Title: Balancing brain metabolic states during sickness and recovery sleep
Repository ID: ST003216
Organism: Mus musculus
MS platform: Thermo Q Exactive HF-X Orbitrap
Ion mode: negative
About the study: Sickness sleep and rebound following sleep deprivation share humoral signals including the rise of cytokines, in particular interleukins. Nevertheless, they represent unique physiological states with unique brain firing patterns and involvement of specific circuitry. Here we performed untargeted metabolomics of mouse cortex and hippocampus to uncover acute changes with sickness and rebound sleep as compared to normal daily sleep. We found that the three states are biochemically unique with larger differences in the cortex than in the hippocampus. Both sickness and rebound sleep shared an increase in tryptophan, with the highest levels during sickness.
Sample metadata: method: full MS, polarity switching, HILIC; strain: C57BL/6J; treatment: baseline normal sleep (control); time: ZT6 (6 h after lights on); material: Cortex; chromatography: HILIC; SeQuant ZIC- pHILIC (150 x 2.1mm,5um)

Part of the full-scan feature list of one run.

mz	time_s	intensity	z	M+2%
116.9595	965	5.8e6	-	-
116.9595	969	1.3e7	-	-
94.9805	970	5.6e6	-	-
116.9595	971	3.1e7	-	-
220.8871	971	6.8e6	1	14
139.9755	972	9.2e6	-	-
72.9697	973	6.4e6	-	-
116.9595	974	4.1e7	-	-
212.9125	974	1.6e7	1	7
95.9856	974	6.2e6	1	8
91.0220	974	6.0e6	-	-
198.9052	975	9.6e6	1	15
116.9595	977	4.4e7	1	8
154.9154	977	7.4e6	-	-
72.9697	977	7.4e6	-	-
160.9493	978	3.8e7	1	8
236.8610	978	2.1e7	1	20
292.8275	978	5.1e6	-	-
94.9805	979	5.3e6	-	-
91.0220	980	6.1e6	-	-
157.1232	980	4.8e6	-	-
94.9805	984	5.4e6	-	-
156.9460	987	1.6e7	-	-
94.9805	989	5.2e6	-	-
86.9746	994	6.8e6	-	-
91.0220	996	6.2e6	-	-
128.0352	996	4.8e6	-	-
91.0220	1000	6.2e6	-	-
156.9460	1001	3.9e7	-	-
94.9805	1008	5.0e6	-	-
274.8819	1012	6.7e6	-	-
128.0352	1012	4.9e6	-	-
86.9746	1016	7.2e6	-	-
174.9565	1017	1.3e8	1	-
156.9459	1017	4.0e7	-	-
94.9805	1023	4.9e6	-	-
174.9565	1024	1.3e8	-	-
156.9460	1024	3.9e7	-	-
86.9746	1024	7.1e6	-	-
128.0352	1024	4.9e6	-	-
121.0294	1025	4.7e6	-	-
86.9747	1027	7.2e6	-	-
350.9205	1030	3.6e7	1	3
86.9747	1030	7.2e6	-	-
91.0220	1031	5.9e6	-	-
91.0220	1035	5.6e6	-	-
156.9460	1037	3.6e7	-	-
91.0220	1040	5.6e6	-	-
94.9806	1041	4.7e6	-	-
174.9565	1052	1.2e8	-	-
91.0220	1052	5.7e6	-	-
157.1233	1052	4.7e6	-	-
128.0353	1053	4.7e6	-	-
174.9566	1061	1.2e8	-	-
91.0221	1061	5.9e6	-	-
274.8820	1061	5.8e6	-	-
156.9460	1062	3.6e7	-	-
86.9747	1062	6.5e6	-	-
91.0220	1066	5.5e6	-	-
86.9747	1068	6.4e6	-	-
156.9460	1069	3.5e7	-	-
86.9746	1076	6.6e6	-	-
86.9747	1078	5.8e6	-	-
526.8846	1083	7.1e6	-	-
86.9746	1085	6.4e6	-	-
91.0220	1088	5.5e6	-	-
274.8819	1093	5.4e6	-	-
91.0220	1094	5.4e6	-	-
86.9746	1098	6.6e6	-	-
86.9746	1104	6.2e6	-	-
91.0220	1105	5.6e6	-	-
156.9460	1106	3.5e7	-	-
86.9746	1107	6.2e6	-	-
91.0220	1112	5.3e6	-	-
86.9746	1115	6.3e6	-	-
91.0220	1122	5.3e6	-	-
86.9746	1125	6.2e6	-	-
86.9746	1132	5.3e6	-	-
86.9746	1138	5.7e6	-	-
91.0220	1147	5.2e6	-	-
94.9805	1157	6.4e6	-	-
128.0352	1160	5.2e6	-	-
219.1753	1164	9.8e6	1	1
128.0352	1164	5.1e6	-	-
128.0352	1166	6.2e6	-	-
94.9805	1167	7.8e6	1	-
91.0220	1169	4.9e6	-	-
128.0352	1174	6.1e6	-	-
128.0352	1178	6.2e6	-	-
91.0220	1180	4.9e6	-	-
94.9805	1181	8.7e6	-	-
91.0220	1185	4.8e6	-	-
94.9805	1187	8.5e6	-	-
128.0351	1190	5.6e6	-	-
128.0351	1197	6.0e6	-	-
91.0220	1200	5.0e6	-	-
94.9805	1202	8.4e6	-	-
91.0220	1221	5.0e6	-	-
94.9806	1229	6.5e6	-	-
91.0220	1229	4.9e6	-	-
